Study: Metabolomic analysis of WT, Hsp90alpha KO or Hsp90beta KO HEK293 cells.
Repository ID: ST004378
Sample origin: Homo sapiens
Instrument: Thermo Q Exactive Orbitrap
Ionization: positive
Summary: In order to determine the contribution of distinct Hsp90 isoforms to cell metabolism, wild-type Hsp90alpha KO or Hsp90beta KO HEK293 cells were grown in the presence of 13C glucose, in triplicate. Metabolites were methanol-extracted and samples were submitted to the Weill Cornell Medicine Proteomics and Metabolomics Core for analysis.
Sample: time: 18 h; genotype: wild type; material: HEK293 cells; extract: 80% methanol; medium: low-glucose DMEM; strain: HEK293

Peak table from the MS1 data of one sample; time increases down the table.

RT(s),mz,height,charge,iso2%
1026,423.032,2.8e4,-,-
1026,583.961,2.7e4,-,-
1028,486.000,9.4e4,-,-
1028,507.981,3.5e4,-,-
1032,118.123,7.9e4,-,-
1032,240.011,2.9e4,-,-
1032,161.071,2.6e4,-,-
1034,100.076,1.2e5,-,-
1034,89.115,4.1e4,-,-
1034,169.079,3.1e4,-,-
1038,167.048,3.2e4,-,-
1038,162.907,2.7e4,-,-
1038,331.944,2.6e4,-,-
1039,203.060,9.5e4,-,-
1039,130.163,3.3e4,-,-
1039,130.154,3.1e4,-,-
1041,198.001,3.5e4,-,-
1042,104.992,9.9e4,-,-
1042,138.086,4.2e4,-,-
1043,236.998,2.6e4,-,-
1045,186.034,3.0e5,-,-
1045,89.071,1.8e5,-,-
1045,240.925,1.0e5,-,-
1045,136.076,9.2e4,-,-
1045,222.005,6.8e4,-,-
1045,162.034,5.6e4,-,-
1045,149.060,4.2e4,-,-
1045,144.927,3.4e4,-,-
1045,454.869,3.1e4,-,-
1045,376.892,2.9e4,-,-
1046,107.070,8.4e4,-,-
1046,284.888,5.8e4,-,-
1046,298.944,5.7e4,-,-
1046,259.961,4.6e4,-,-
1046,341.959,2.6e4,-,-
1047,117.102,6.0e4,-,-
1047,456.858,4.1e4,-,-
1047,307.018,3.1e4,-,-
1047,264.011,3.1e4,-,-
1047,301.967,3.0e4,-,-
